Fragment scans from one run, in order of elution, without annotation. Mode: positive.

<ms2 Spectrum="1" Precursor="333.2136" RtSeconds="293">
<mz>103.9837 155.1239 165.0876 173.0948 187.0759 188.0769 201.1739 205.0723 205.1163 207.1000 208.9829 209.1108 209.1526 215.1356 217.0804 228.9960 229.0750 246.1579 247.1284 247.1604 248.1622 255.1426 261.1413 278.1484 287.1621 292.9291 313.1789 331.1861</mz>
<intensity>7.6 9.6 8.5 7.3 9.6 13.0 7.5 9.9 17.3 36.2 7.2 13.9 10.9 7.6 8.7 8.1 7.3 100.0 11.7 37.7 7.2 7.6 7.3 24.2 31.1 7.8 11.5 8.5</intensity>
</ms2>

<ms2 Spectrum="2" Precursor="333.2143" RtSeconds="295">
<mz>121.0274 133.0614 151.0718 166.0913 173.0905 187.0734 188.0774 205.1180 206.1254 207.0993 207.1298 209.1103 211.0579 217.0793 229.0794 236.1281 246.1576 247.1315 247.1593 275.2058 278.1425 287.1618 288.1652 313.1756 315.1931 331.1315 331.1848 331.2229</mz>
<intensity>4.7 7.0 4.6 4.0 5.3 4.7 9.1 17.4 12.1 48.9 7.0 4.0 4.8 9.7 9.3 4.6 100.0 5.4 10.3 4.6 6.0 44.4 5.1 9.9 10.6 5.5 8.1 4.7</intensity>
</ms2>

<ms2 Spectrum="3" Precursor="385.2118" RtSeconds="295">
<mz>65.0533 137.0969 149.0947 150.0961 156.9959 167.1086 171.0077 185.0114 204.0150 207.1004 211.0619 212.0667 215.0682 227.0334 235.1276 255.0581 266.1795 288.7642 292.1867 309.2032 310.2048 320.7202 339.1599 340.1558 347.3038 365.3085 367.1835 370.2206</mz>
<intensity>4.2 3.8 15.0 3.8 3.8 3.9 9.1 4.0 4.1 12.7 6.5 3.9 4.4 3.8 6.0 6.4 3.7 3.8 3.8 100.0 12.5 4.0 8.6 5.6 3.8 5.8 4.5 3.9</intensity>
</ms2>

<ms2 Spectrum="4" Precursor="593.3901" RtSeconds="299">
<mz>149.1599 207.1920 208.1944 211.1582 247.1944 291.3210 307.2957 308.3021 309.3424 310.3461 325.3141 325.3816 326.3226</mz>
<intensity>6.5 29.5 6.4 7.6 2.5 2.5 6.1 2.3 100.0 14.7 2.9 2.2 2.3</intensity>
</ms2>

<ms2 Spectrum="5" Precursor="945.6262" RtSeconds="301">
<mz>211.1119 223.1126 229.1263 251.1489 269.1642 285.1768 307.2262 309.2082 325.2410 331.2312 332.2306 337.2491 347.2259 349.2464 350.2493 355.2390 355.2678 367.2602 371.2389 373.2526 423.3032 435.3105 599.4938 635.5215 641.5122 641.5432 660.5275 663.5289</mz>
<intensity>47.4 34.2 18.4 31.0 17.0 24.5 35.6 21.5 31.2 100.0 24.5 27.7 16.0 51.0 21.1 24.7 20.0 18.2 19.0 15.4 16.8 15.4 19.4 25.5 20.4 21.3 15.6 30.4</intensity>
</ms2>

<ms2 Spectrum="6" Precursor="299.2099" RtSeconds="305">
<mz>105.0670 114.9506 117.0677 121.0993 131.0825 133.0949 143.0835 155.0834 157.0991 159.1160 173.1314 181.0968 183.1125 198.1397 201.1306 213.1320 215.1401 219.1394 222.0089 227.1387 229.0774 229.1257 248.0307 265.1904 281.1852 283.1176 283.2028 297.2301</mz>
<intensity>82.4 44.0 67.2 42.4 67.2 49.6 68.1 72.8 54.4 89.6 74.4 61.6 65.6 76.8 77.7 44.0 64.8 44.8 43.2 73.6 73.6 44.0 52.0 100.0 68.1 47.2 79.2 52.0</intensity>
</ms2>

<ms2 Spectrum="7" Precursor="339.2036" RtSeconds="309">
<mz>111.9152 131.0459 139.1319 140.0748 157.1033 159.0200 163.0558 165.0236 168.9947 182.1194 183.0333 198.9865 201.0435 202.1008 216.0853 231.0637 239.1749 275.2034 291.1843 298.8826 308.1504 317.1414 323.1928 327.1934 337.1049 337.1703 337.1960 337.2516</mz>
<intensity>11.8 10.1 11.4 11.6 11.1 11.1 12.6 10.6 11.6 11.8 11.1 10.6 11.8 12.1 11.6 10.1 10.9 10.4 15.9 12.8 11.8 10.4 13.5 10.1 100.0 11.1 14.7 12.3</intensity>
</ms2>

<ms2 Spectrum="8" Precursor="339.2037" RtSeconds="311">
<mz>114.0922 124.9889 145.0650 145.0986 153.9957 157.0111 159.1179 165.0262 167.1191 174.0802 180.1213 185.0858 229.1226 243.0316 252.1031 261.1381 265.1867 270.1457 277.7715 291.1775 291.2013 318.6709 325.1662 326.1683 335.0558 337.1037 337.1916 337.2319</mz>
<intensity>18.4 15.3 17.6 15.7 16.5 20.7 16.1 49.8 14.6 21.8 18.4 18.0 15.3 16.1 15.3 23.0 15.3 18.8 18.8 14.9 16.1 18.0 23.4 18.4 16.1 100.0 16.5 37.5</intensity>
</ms2>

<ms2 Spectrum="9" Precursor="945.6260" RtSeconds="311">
<mz>98.9806 207.0683 213.0477 275.0973 275.1606 279.0992 307.1529 307.7069 313.1142 313.1700 315.1232 325.1613 331.1227 331.2053 333.1473 347.1521 355.1570 356.1555 356.1973 357.1600 371.1587 373.1216 373.1683 374.1663 379.1872 429.1891 657.3741 659.3722</mz>
<intensity>12.1 12.5 11.4 19.3 10.8 12.3 22.2 12.5 17.2 12.1 66.1 12.5 20.6 18.2 21.4 11.4 100.0 14.6 11.4 13.8 26.7 16.9 51.9 13.8 12.1 13.1 12.3 13.8</intensity>
</ms2>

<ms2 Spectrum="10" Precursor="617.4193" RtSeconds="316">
<mz>116.9913 121.0313 121.1058 160.0449 161.0947 171.0399 175.0352 177.0537 187.8170 189.0478 205.0382 229.0714 237.1815 245.1144 246.1118 285.1370 309.2015 313.1743 315.1908 316.2039 331.1847 332.1869 333.2039 334.2013 363.2149 373.1748 397.1931 517.2358</mz>
<intensity>7.9 2.9 2.8 4.3 3.0 2.9 8.5 3.9 2.9 5.7 3.7 3.4 3.3 15.1 4.9 3.2 11.7 7.5 12.0 3.6 100.0 30.0 31.7 3.7 4.5 3.1 3.3 3.3</intensity>
</ms2>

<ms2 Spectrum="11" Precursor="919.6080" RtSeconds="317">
<mz>183.0354 205.0213 209.0462 227.0546 265.0721 268.1508 307.1626 313.1745 327.1234 331.1561 343.1356 347.1584 349.0901 349.1655 367.1763 368.1025 368.1903 473.2217 474.2131 475.2355 517.2811 597.3359 617.3802 633.3629 634.3746 635.3755 638.2590 639.3716</mz>
<intensity>17.9 15.1 26.0 14.0 20.0 14.8 17.4 17.9 15.8 27.3 17.4 24.2 23.4 52.7 30.4 14.3 14.0 23.6 21.3 27.8 20.8 21.0 17.1 100.0 14.6 28.6 17.9 29.1</intensity>
</ms2>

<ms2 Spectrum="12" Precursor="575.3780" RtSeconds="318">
<mz>138.0660 148.9939 177.1239 179.0681 183.0303 211.1061 246.1570 287.1640 291.1920 292.1961 293.1408 293.2057 307.1613 308.1649 309.2039 310.2101 311.2168 325.1930 332.2243 338.1014 397.2229 399.1888 421.1870 437.2596 451.2367</mz>
<intensity>2.0 2.1 3.1 2.7 2.3 2.3 2.0 2.2 100.0 18.2 2.1 3.7 3.4 2.1 26.1 6.5 2.1 2.7 2.1 2.3 2.2 2.4 2.8 2.1 2.1</intensity>
</ms2>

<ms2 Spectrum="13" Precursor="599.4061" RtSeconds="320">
<mz>95.9179 177.1246 178.1268 179.0672 197.0963 215.1534 219.0693 229.1198 236.9397 261.1126 268.2195 275.1031 291.1953 292.2012 309.1123 309.2043 310.2065 311.2089 312.2105 313.1728 314.1819 315.1884 326.1638 331.1876 334.2081 346.1927 356.1580 440.2185</mz>
<intensity>10.9 32.2 17.6 13.6 11.5 11.9 9.3 12.3 10.3 10.3 10.3 10.7 21.9 21.1 9.3 72.1 100.0 19.0 15.6 80.6 14.6 18.2 10.1 10.9 11.1 11.7 9.5 10.9</intensity>
</ms2>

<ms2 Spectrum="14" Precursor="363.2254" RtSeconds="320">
<mz>118.0764 129.0670 156.1098 156.9988 167.9150 181.1273 183.0329 191.1734 201.0448 203.1040 203.1835 211.1495 223.1463 225.1606 234.0597 276.1291 283.1815 290.1770 303.2289 307.1633 317.9151 321.0776 323.1287 326.1795 341.1430 343.1798 361.1546 361.2287</mz>
<intensity>29.2 32.5 38.3 29.9 29.9 29.2 57.2 29.2 31.8 29.2 50.6 32.5 29.9 27.9 28.6 28.6 31.2 31.2 35.1 29.9 29.9 31.2 83.7 29.9 40.3 39.6 42.9 100.0</intensity>
</ms2>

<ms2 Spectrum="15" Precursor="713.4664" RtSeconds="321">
<mz>193.0796 201.0472 236.1378 241.0874 253.0745 281.1078 291.1338 298.1163 299.1240 309.2034 311.0856 312.1853 313.1742 329.1661 357.2018 361.1739 367.1414 371.2227 375.2164 379.1860 381.2196 384.2332 401.2314 405.1317 421.2116 452.6911 461.1485 483.2334</mz>
<intensity>67.2 73.5 65.6 71.8 62.5 68.8 70.3 76.5 70.3 68.8 67.2 85.9 68.8 65.6 65.6 82.8 68.8 79.6 100.0 71.8 73.5 81.2 79.6 70.3 67.2 82.8 70.3 78.1</intensity>
</ms2>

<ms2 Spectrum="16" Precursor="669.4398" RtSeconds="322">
<mz>104.9916 128.9449 159.0830 161.0899 191.1018 205.0846 229.1621 243.1250 281.1088 307.1606 308.1509 315.1975 333.2013 339.1122 343.1852 355.1582 356.2671 357.2018 361.1825 363.2165 379.1815 383.2313 433.2024 468.2187 583.3105 593.2761 594.2750 654.9523</mz>
<intensity>28.7 31.0 29.9 27.6 28.7 69.6 30.4 27.6 33.3 27.6 41.4 37.9 31.6 35.6 32.2 33.3 30.4 77.0 29.3 40.8 40.8 33.9 28.2 35.0 31.0 100.0 37.9 29.3</intensity>
</ms2>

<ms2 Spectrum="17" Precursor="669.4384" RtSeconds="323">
<mz>189.0879 190.0854 201.0475 205.0803 271.1261 287.1543 299.1174 325.1707 331.1917 337.1014 339.1964 354.1220 357.2022 365.1335 379.1955 380.2182 385.1471 387.1260 387.2200 429.1323 435.2932 490.2329 507.2375 563.2593 575.3484 593.2699 594.2877 612.2861</mz>
<intensity>38.6 48.7 40.3 66.4 63.0 36.1 36.1 100.0 46.2 78.1 73.1 39.5 64.7 76.5 38.6 38.6 36.1 37.8 41.2 36.1 36.1 43.7 37.0 40.3 68.9 54.6 40.3 37.8</intensity>
</ms2>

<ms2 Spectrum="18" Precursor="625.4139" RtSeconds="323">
<mz>133.9787 144.0915 163.0715 173.0961 179.0653 185.0620 200.9882 203.1638 223.1496 231.0991 232.1041 242.2892 291.1931 292.1941 309.1997 310.1994 313.1774 315.0581 325.1671 337.1653 338.1048 339.1938 340.6853 355.2052 357.2028 358.2008 393.6891 480.2592</mz>
<intensity>9.5 10.7 9.0 9.0 14.9 10.1 11.5 10.3 9.0 13.4 9.2 9.5 100.0 27.1 21.9 13.5 10.7 9.2 11.1 9.0 15.6 14.1 9.7 10.3 29.8 9.5 9.2 10.5</intensity>
</ms2>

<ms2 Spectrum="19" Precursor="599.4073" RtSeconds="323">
<mz>163.9087 171.1182 179.0666 180.0713 181.1248 194.0988 201.0486 235.1426 251.2008 291.1917 292.2027 308.1529 309.2025 309.9181 310.2051 311.2102 312.1872 313.1734 314.1833 315.1908 328.2175 332.2538 333.2046 355.1527 405.2563 425.2081 575.3610 577.3746</mz>
<intensity>5.0 5.6 70.1 40.6 5.8 4.7 7.5 4.8 4.8 24.1 6.6 4.9 99.9 5.3 100.0 10.4 6.1 72.3 17.7 10.6 5.4 4.7 4.7 4.7 5.4 4.8 6.4 6.6</intensity>
</ms2>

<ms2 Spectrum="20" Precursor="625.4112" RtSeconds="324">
<mz>90.1198 128.9652 179.0677 195.1035 200.0945 231.0994 244.2869 291.1926 292.1886 292.9839 293.2054 307.1350 309.2027 310.1988 336.2357 339.2097 341.0671 341.2056 341.2925 343.0560 355.1821 357.1986 358.2100 359.2200 373.1105 427.2536 433.2643 623.3064</mz>
<intensity>9.9 9.9 29.6 11.3 10.7 17.8 10.9 100.0 33.3 11.9 24.1 10.1 34.0 9.9 10.5 10.5 12.6 11.5 12.6 10.9 10.5 54.7 10.7 14.3 9.9 10.9 10.5 9.6</intensity>
</ms2>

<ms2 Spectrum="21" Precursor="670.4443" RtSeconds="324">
<mz>121.1037 125.0558 165.0220 173.0290 175.1114 183.0314 189.1259 201.0471 203.0614 204.0723 205.0486 289.1505 291.2288 305.1084 313.0966 331.1854 337.0918 339.1913 357.1949 358.2067 363.2201 365.1369 387.1802 465.1143 490.0515 575.3707 593.2828 594.3029</mz>
<intensity>45.5 35.8 35.8 37.3 36.6 44.8 39.5 41.0 46.3 42.5 57.4 44.0 38.0 40.3 38.8 76.9 36.6 45.5 100.0 34.3 35.1 51.5 46.3 43.3 44.8 53.7 34.3 33.6</intensity>
</ms2>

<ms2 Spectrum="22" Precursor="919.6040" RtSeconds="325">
<mz>173.0028 183.0316 186.0566 209.0460 223.0201 227.0504 277.0757 281.1621 291.2865 307.1561 308.1596 313.1705 331.0802 331.1546 332.1988 344.1886 347.1459 350.1105 351.1763 366.0818 449.2717 473.2282 478.2531 486.2347 617.3782 633.3610 634.3618 639.3950</mz>
<intensity>28.5 25.4 27.0 26.4 48.2 34.7 25.9 27.0 29.0 36.3 31.6 59.1 28.5 100.0 29.5 25.9 26.4 32.6 73.0 28.5 28.5 33.2 34.7 32.1 33.2 36.3 66.3 29.5</intensity>
</ms2>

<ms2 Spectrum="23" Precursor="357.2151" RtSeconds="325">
<mz>149.0764 150.0679 163.0726 173.0935 179.0656 183.0322 189.0869 190.0948 191.0661 191.1057 199.1270 207.0962 213.1232 219.0989 230.1281 231.0976 232.1014 234.0473 243.1279 247.1225 271.1291 272.1336 277.0258 281.1903 323.2169 339.1925 355.1694 355.2569</mz>
<intensity>6.0 7.0 5.8 11.4 6.2 7.7 7.9 37.8 10.3 6.1 5.1 7.6 21.0 19.0 5.8 100.0 9.5 5.7 5.5 6.8 19.0 5.4 5.4 10.0 5.3 24.0 7.7 5.9</intensity>
</ms2>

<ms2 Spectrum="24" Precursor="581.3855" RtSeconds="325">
<mz>115.0530 129.0668 133.1035 161.1327 167.9512 179.0678 180.0680 201.0385 231.0789 242.2845 243.2831 271.2067 275.1979 289.1842 291.1924 292.1936 293.2014 294.2118 295.2248 307.1580 309.2029 310.2041 311.1730 313.1758 325.1622 402.6634 406.2777 529.1309</mz>
<intensity>12.7 11.5 13.4 14.8 12.2 46.8 12.0 20.9 11.1 35.3 11.3 11.1 17.6 11.5 75.1 100.0 37.9 22.1 11.8 17.4 71.8 27.3 12.5 24.0 15.3 12.0 11.1 11.1</intensity>
</ms2>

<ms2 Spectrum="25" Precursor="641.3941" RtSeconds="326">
<mz>118.0676 121.0270 173.0932 179.0658 183.0328 190.0973 191.1066 201.0466 203.0981 204.8633 207.0998 213.1254 231.0988 235.0663 271.1311 309.2013 310.2014 321.1878 327.1720 331.1751 339.1903 340.1946 353.2229 355.1542 357.2026 358.2057 371.1614 639.3780</mz>
<intensity>3.4 3.3 8.6 11.6 6.9 11.7 3.2 9.7 4.3 3.3 3.2 6.0 27.5 3.5 4.8 16.8 4.1 4.6 3.2 5.8 31.3 8.0 4.4 8.3 100.0 21.8 4.5 8.4</intensity>
</ms2>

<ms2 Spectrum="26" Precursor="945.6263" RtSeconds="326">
<mz>183.0326 195.0311 201.0508 213.0438 214.0533 235.0644 248.0652 253.0719 275.0941 307.1580 325.1716 337.1474 339.1184 355.1575 356.1622 371.1588 372.1644 373.1668 374.1693 379.1798 463.2349 499.2299 503.2649 504.2661 623.3633 641.3652 659.3935 661.3823</mz>
<intensity>36.1 51.2 17.3 18.5 16.7 100.0 17.9 38.7 23.0 48.2 19.0 16.9 18.8 88.7 38.9 68.1 19.0 62.1 45.0 20.2 23.0 25.2 54.3 25.0 17.7 22.4 20.4 19.4</intensity>
</ms2>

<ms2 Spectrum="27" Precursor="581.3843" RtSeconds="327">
<mz>111.0391 133.1023 179.0649 180.0675 187.1141 224.1761 235.1295 243.1187 263.1426 265.1125 269.2120 288.1868 291.1920 292.1956 293.2079 294.2101 307.1562 309.2038 310.2022 343.1866 375.1970 400.7091 427.3688 443.2888 564.3594 575.3579 578.4172 579.3365</mz>
<intensity>17.3 13.6 17.7 17.5 20.7 10.6 12.4 11.3 11.1 10.8 11.8 14.1 27.9 34.6 100.0 22.6 23.5 91.2 16.1 11.1 10.6 13.4 12.9 11.3 11.1 17.1 10.8 13.1</intensity>
</ms2>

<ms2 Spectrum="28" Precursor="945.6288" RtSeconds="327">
<mz>165.0202 179.0351 183.0351 195.0296 196.0352 199.0233 217.0544 235.0633 253.0737 263.0587 325.1656 331.1829 337.1479 355.1567 356.1618 371.1632 373.1663 374.1687 379.1432 379.1826 451.2356 499.2272 503.2702 504.2764 529.2422 575.3574 623.3572 641.3696</mz>
<intensity>10.4 10.5 23.8 29.0 10.2 9.5 16.8 38.5 11.2 11.5 15.6 10.7 18.2 100.0 20.7 33.1 66.4 11.1 10.0 20.5 9.6 17.3 27.1 16.0 11.0 10.2 14.5 29.6</intensity>
</ms2>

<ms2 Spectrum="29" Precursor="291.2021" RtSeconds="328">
<mz>107.0449 111.1167 115.9729 119.0819 131.0848 139.1109 149.0036 149.0424 152.1122 152.9849 160.1348 160.1691 165.0264 172.1295 181.0870 184.0342 189.0602 201.0471 202.1718 215.1758 249.0756 253.2105 258.1239 265.2129 273.1835 275.1917 289.1083 289.1814</mz>
<intensity>36.3 41.6 38.1 49.6 40.7 35.4 39.8 45.1 36.3 54.0 61.1 37.2 38.9 44.2 43.4 47.8 39.8 39.8 39.8 38.9 41.6 68.1 42.5 41.6 54.0 100.0 52.2 38.1</intensity>
</ms2>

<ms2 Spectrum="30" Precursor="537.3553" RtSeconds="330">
<mz>105.0671 141.1205 165.0239 185.0699 197.0517 201.1263 205.1941 210.1096 215.0900 217.1961 229.0386 251.0523 261.1064 269.2094 309.1956 315.2133 319.1974 341.2633 362.2840 371.1296 379.0893 383.9563 395.2828 424.1905 455.6729 481.2099 483.3866 533.3701</mz>
<intensity>45.8 50.6 67.5 60.3 50.6 51.8 57.8 54.2 48.2 56.6 54.2 49.4 47.0 45.8 100.0 45.8 59.0 51.8 57.8 57.8 54.2 50.6 50.6 65.1 51.8 51.8 53.0 54.2</intensity>
</ms2>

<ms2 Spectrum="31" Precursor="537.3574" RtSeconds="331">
<mz>127.0333 149.1289 155.0993 186.0811 195.1314 199.0935 223.1076 227.1149 232.0968 234.0992 251.2162 260.1167 271.2069 307.1594 310.2191 345.7892 355.1559 365.1390 395.2974 397.1832 412.0752 415.1491 427.6898 459.8585 479.1251 481.2578 535.2515 535.2974</mz>
<intensity>57.1 73.0 55.6 60.3 96.9 69.8 60.3 68.3 66.7 85.7 90.5 60.3 61.9 57.1 63.5 55.6 81.0 100.0 61.9 57.1 55.6 69.8 60.3 69.8 79.4 58.8 66.7 47.6</intensity>
</ms2>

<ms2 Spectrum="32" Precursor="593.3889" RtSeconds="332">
<mz>51.9508 157.1060 163.0814 179.0676 195.1119 197.0432 201.0419 211.0713 235.2059 236.0684 237.0408 249.1417 275.1972 286.0185 286.3013 295.1888 297.1514 307.1505 309.2027 310.2092 325.1558 353.1147 441.2046 464.1320 466.9748 473.1062 531.1888 591.3260</mz>
<intensity>7.9 7.5 10.8 69.9 7.9 9.4 9.0 7.5 8.3 7.3 11.4 7.3 7.9 8.3 8.3 7.5 9.6 7.5 100.0 15.1 7.3 12.0 7.5 7.9 12.6 7.7 9.6 9.2</intensity>
</ms2>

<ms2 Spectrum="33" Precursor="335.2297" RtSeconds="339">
<mz>116.9202 127.0537 135.0778 136.0784 147.0836 161.0977 165.0512 180.0016 195.0927 205.1181 206.1264 207.1343 223.1377 234.1613 238.1108 247.1295 248.1347 255.0607 258.2790 277.2204 305.1401 307.1634 315.1853 318.2149 333.1745 333.2022 333.2451 333.2776</mz>
<intensity>4.0 4.2 34.4 7.1 4.1 4.2 15.1 4.2 4.0 6.9 100.0 6.6 7.1 5.1 5.2 9.9 6.5 4.3 5.5 6.2 4.3 4.9 6.7 5.8 5.9 6.4 4.7 5.9</intensity>
</ms2>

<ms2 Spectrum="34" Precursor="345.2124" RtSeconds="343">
<mz>105.0016 105.0327 117.0707 123.1116 133.1069 137.0623 138.0613 142.9825 161.0915 163.0749 164.0766 165.0980 169.1088 181.0201 187.1469 190.1647 249.1511 251.0900 259.2155 265.3070 267.1059 285.0768 297.1823 305.9016 315.1198 321.1774 343.1851 343.2268</mz>
<intensity>7.3 33.3 7.6 7.6 8.2 8.9 8.9 7.8 7.6 100.0 20.1 7.5 8.7 8.0 8.3 8.7 7.8 9.0 8.5 8.3 7.6 8.3 7.6 7.1 8.3 7.3 8.2 17.2</intensity>
</ms2>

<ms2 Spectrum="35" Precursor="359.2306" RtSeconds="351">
<mz>105.0336 155.0398 156.9189 162.1373 163.0754 164.0767 174.0251 189.0859 191.0751 193.0818 229.0791 229.1179 230.1263 231.1314 233.1111 234.1154 245.1617 261.1397 262.1138 271.1248 305.1430 307.2081 308.1402 320.1365 322.1981 326.3015 339.1907 357.1998</mz>
<intensity>30.6 5.5 5.3 4.7 100.0 10.2 4.8 17.7 5.1 17.7 18.6 6.8 59.5 11.2 7.3 5.3 6.2 4.8 9.4 10.0 6.3 5.2 4.8 5.7 5.8 6.1 10.4 14.2</intensity>
</ms2>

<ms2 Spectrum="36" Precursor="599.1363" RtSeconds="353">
<mz>145.0674 149.0253 151.0193 197.1268 201.0582 206.1214 218.1146 241.0036 256.0749 256.3043 258.2819 261.1118 275.0945 276.1452 279.0799 319.0938 333.1858 365.1344 386.0879 401.7212 431.1991 511.1207 523.1276 578.1365 579.1329 595.3975 595.8589 597.1227</mz>
<intensity>45.5 65.2 42.0 35.7 42.8 45.5 61.6 39.3 34.8 49.1 37.5 44.6 45.5 39.3 36.6 51.8 37.5 100.0 41.1 42.8 41.1 36.6 38.4 53.6 58.0 59.8 41.1 53.6</intensity>
</ms2>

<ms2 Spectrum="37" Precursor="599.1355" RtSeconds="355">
<mz>144.0551 163.0709 217.2100 223.0654 251.1588 256.3008 257.1125 263.1646 276.0424 297.0752 312.9374 351.1830 355.2188 365.1316 375.1614 379.1890 389.2144 419.1624 437.6948 464.2724 486.1502 503.1425 547.3865 553.2411 578.1310 579.1411 581.1378 584.3038</mz>
<intensity>47.6 39.0 41.9 52.4 44.7 69.5 56.2 44.7 42.8 40.9 47.6 47.6 42.8 94.3 51.4 37.1 41.9 41.9 37.1 39.0 46.7 40.0 37.1 38.1 100.0 68.5 48.6 37.1</intensity>
</ms2>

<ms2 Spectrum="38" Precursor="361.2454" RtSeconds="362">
<mz>105.0672 117.0881 121.1017 133.1001 143.0850 153.0590 153.1673 163.0758 164.0820 175.1114 202.8518 249.1483 263.0429 263.1676 271.1286 273.2168 286.3016 293.1499 294.8746 318.2419 320.1940 321.2740 323.2677 331.1880 355.6816 359.1055 359.2193 359.3733</mz>
<intensity>45.8 53.2 54.3 44.7 46.8 58.5 46.8 46.8 46.8 82.0 45.8 47.9 47.9 50.0 75.5 45.8 55.4 45.8 47.9 46.8 50.0 60.7 45.8 47.9 55.4 52.1 100.0 52.1</intensity>
</ms2>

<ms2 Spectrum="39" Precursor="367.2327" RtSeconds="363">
<mz>94.0617 131.0827 158.0931 161.1178 175.0930 177.1399 183.0180 205.1087 207.0974 231.0703 239.1201 243.0976 251.1660 263.0978 285.1410 317.2308 319.2190 320.1406 323.1639 331.2206 334.1719 337.7980 343.1744 350.1407 350.2040 365.1376 365.2111 365.2650</mz>
<intensity>5.1 4.7 5.6 6.9 6.0 6.2 6.0 4.6 7.3 5.7 4.5 7.2 4.7 4.3 6.1 6.2 4.7 5.5 5.1 6.5 5.1 4.3 4.8 6.1 4.7 100.0 18.0 8.8</intensity>
</ms2>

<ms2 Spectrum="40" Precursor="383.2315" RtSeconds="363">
<mz>123.0431 148.9963 169.1036 170.0960 205.0087 206.1558 215.1007 216.1122 217.1312 240.0685 245.1194 248.0997 249.1510 256.1433 257.1121 271.1403 285.1457 286.3012 297.1434 298.1489 305.2091 306.2635 341.2053 342.2417 363.1882 365.1532 365.2068 366.2128</mz>
<intensity>15.0 15.3 12.4 13.2 14.8 13.5 45.9 16.6 13.2 12.9 16.9 12.9 13.2 36.2 17.2 13.7 21.6 14.0 100.0 47.0 21.1 12.9 14.8 19.8 18.7 13.2 29.5 16.4</intensity>
</ms2>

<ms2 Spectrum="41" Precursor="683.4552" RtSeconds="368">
<mz>113.0551 139.0780 158.9599 171.0606 227.1238 233.1135 233.1500 271.1445 274.1943 287.1403 304.1252 327.1865 338.1012 353.1894 359.2294 367.1290 371.2143 482.2492 487.8773 516.9556 583.3913 614.2465 625.2704 643.8297 651.3811 662.4399 672.7709 680.4039</mz>
<intensity>57.8 81.2 64.1 70.3 65.6 68.7 65.6 65.6 57.8 60.9 67.2 75.0 67.2 68.7 81.2 60.9 79.7 100.0 67.2 71.9 68.7 71.9 64.1 78.1 70.3 65.6 59.3 64.1</intensity>
</ms2>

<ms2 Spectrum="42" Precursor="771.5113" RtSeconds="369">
<mz>154.0474 171.0577 243.1182 248.2059 348.9749 353.2262 361.2371 365.1830 371.2207 397.3053 416.1527 435.2127 437.2745 439.1535 441.4462 465.1606 466.9007 468.2003 471.1635 473.2870 474.2357 500.9174 609.7945 610.1238 654.1665 701.0923 717.0759 738.4495</mz>
<intensity>62.5 73.4 60.9 78.1 95.3 60.9 100.0 87.5 84.4 67.2 81.2 65.6 64.0 60.9 70.3 70.3 68.7 64.0 60.9 71.8 78.1 73.4 90.6 82.8 70.3 62.5 70.3 60.9</intensity>
</ms2>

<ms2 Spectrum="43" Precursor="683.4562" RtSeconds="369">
<mz>139.0801 189.1283 209.0172 214.1178 218.2614 227.9970 274.1279 311.1937 315.1665 324.1152 337.0950 339.0491 343.1375 359.2225 360.2140 361.2319 364.8142 365.1259 371.2194 377.2693 382.1908 416.2705 429.0977 487.1734 513.4446 517.3123 575.6527 608.2572</mz>
<intensity>45.4 42.3 50.5 53.6 56.7 44.4 54.6 40.2 50.5 50.5 42.3 45.4 100.0 51.6 57.8 41.2 45.4 49.5 48.5 41.2 53.6 43.3 41.2 40.2 41.2 40.2 46.4 46.4</intensity>
</ms2>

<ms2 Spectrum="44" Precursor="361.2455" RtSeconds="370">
<mz>126.1262 143.0536 147.1241 149.0617 151.0687 167.0670 180.1399 190.0960 191.0669 195.0315 203.0582 205.0869 215.1379 216.1437 226.9465 230.0814 231.0983 232.1019 233.1027 235.1291 251.1305 263.1636 273.1338 296.2595 318.2386 341.2079 359.2147 359.2854</mz>
<intensity>5.2 6.2 5.4 5.7 5.6 5.2 6.0 7.9 7.5 6.3 5.3 8.8 16.5 16.0 6.2 5.4 100.0 30.9 6.8 5.4 5.5 9.6 5.9 5.5 24.8 10.6 29.8 7.0</intensity>
</ms2>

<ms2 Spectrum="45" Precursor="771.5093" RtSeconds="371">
<mz>147.0831 173.0548 196.1053 197.0484 254.0818 279.0864 302.8870 303.0841 330.8792 349.3320 365.1413 371.1786 394.1302 419.2203 427.1254 439.2370 492.8763 532.0138 565.2997 626.9777 655.3737 678.4706 709.3374 732.3940 743.2437 755.1628 756.8702 769.4165</mz>
<intensity>100.0 70.9 70.9 74.5 83.6 69.1 78.1 69.1 70.9 85.4 69.1 90.9 80.0 67.3 92.7 89.0 76.3 72.7 83.6 70.9 76.3 69.1 78.1 67.3 87.3 70.9 74.5 72.7</intensity>
</ms2>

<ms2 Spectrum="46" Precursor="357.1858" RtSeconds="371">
<mz>105.0689 117.0662 150.0634 153.0487 158.0726 173.0915 188.0406 189.0873 199.1493 203.0951 208.1348 215.1427 220.1608 229.1194 231.0988 232.1014 235.0925 240.9169 241.2043 288.1964 288.2302 300.2327 302.9563 318.2371 325.8662 342.2159 355.1927 355.2678</mz>
<intensity>7.8 9.0 7.9 7.8 8.3 8.3 7.8 8.5 8.7 9.0 10.7 24.7 9.2 8.7 100.0 15.3 10.1 8.3 7.8 8.7 8.1 9.4 11.2 19.9 7.9 8.1 8.5 8.5</intensity>
</ms2>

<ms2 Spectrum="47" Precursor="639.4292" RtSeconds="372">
<mz>137.1366 145.0962 180.1320 183.0876 183.1361 225.1602 237.1294 257.0982 273.1175 283.2045 294.8158 301.1348 304.1597 313.1032 319.2218 343.1484 360.2349 361.2357 362.2371 405.0710 515.4584 543.2693 549.2233 593.0930 615.0305 621.3743 629.7968 635.9200</mz>
<intensity>39.4 41.8 37.7 36.9 37.7 36.9 35.3 35.3 39.4 41.0 41.8 95.9 54.1 42.7 39.4 47.6 52.5 100.0 82.0 41.0 44.3 41.0 38.5 36.1 36.1 41.8 37.7 38.5</intensity>
</ms2>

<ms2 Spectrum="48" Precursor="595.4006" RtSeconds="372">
<mz>112.0542 152.0262 172.0589 177.1209 193.0654 200.1027 220.1415 249.1351 256.3011 270.3093 279.2029 317.2088 319.1633 321.2054 325.2200 331.1690 357.1724 365.1643 382.1872 389.1324 407.0561 409.3079 414.1336 459.9646 466.2304 495.2458 535.4027 540.3276</mz>
<intensity>93.8 100.0 71.9 59.4 76.6 60.9 70.3 60.9 70.3 76.6 85.9 60.9 70.3 70.3 59.4 75.0 79.7 56.3 70.3 60.9 71.9 56.3 73.5 67.2 73.5 57.8 57.8 81.3</intensity>
</ms2>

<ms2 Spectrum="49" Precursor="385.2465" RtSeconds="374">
<mz>149.0082 153.0486 157.0982 158.2077 159.1378 166.0862 167.0649 173.0902 185.1046 205.0682 206.0909 215.1121 217.0827 218.0870 219.0952 252.1155 253.1573 254.1524 298.1868 325.2186 326.1931 339.1916 341.7516 345.7330 357.1729 365.2139 368.2014 383.2189</mz>
<intensity>11.9 11.1 13.7 11.1 12.4 12.9 11.1 11.9 12.9 14.9 12.7 13.9 100.0 14.7 14.7 16.0 13.9 11.4 17.2 13.4 11.4 33.4 11.9 14.2 11.6 11.4 12.7 21.3</intensity>
</ms2>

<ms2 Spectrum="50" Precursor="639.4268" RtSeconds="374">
<mz>121.0597 126.0882 133.0974 163.0684 176.1501 197.0372 203.1745 233.1162 247.0628 271.2129 301.1463 301.2404 317.1093 317.2085 335.1939 343.1463 354.2481 359.2206 361.2356 362.2317 365.1388 413.6636 415.9254 435.2252 447.7534 469.2431 491.3062 553.3035</mz>
<intensity>27.6 25.9 27.1 26.5 27.1 27.1 25.3 27.1 38.2 26.5 66.5 47.7 25.9 25.9 28.8 53.5 26.5 30.6 100.0 53.5 40.6 28.2 38.2 27.1 25.9 32.9 25.9 28.8</intensity>
</ms2>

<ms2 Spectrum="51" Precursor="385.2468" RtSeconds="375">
<mz>117.0684 137.0901 143.0800 153.0537 161.0594 165.0528 167.0857 173.0576 217.0827 217.1194 225.0827 230.1148 245.1072 253.1090 271.1149 280.1383 287.1570 301.2166 309.2065 314.2172 325.2058 339.1918 342.2857 353.1705 365.2050 366.2140 383.1786 383.2163</mz>
<intensity>29.3 26.0 23.8 26.0 25.4 23.8 27.6 26.5 100.0 23.8 26.0 30.9 23.8 27.6 29.8 26.0 27.1 23.8 59.1 26.0 28.2 44.2 27.1 29.3 35.9 37.0 27.6 48.6</intensity>
</ms2>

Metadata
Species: Cyanobacteria
Instrument: maXis
Preparation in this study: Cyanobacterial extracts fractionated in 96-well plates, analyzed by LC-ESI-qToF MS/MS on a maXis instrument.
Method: LC-ESI-qToF MS/MS, maXis
Data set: Cyanobacteria
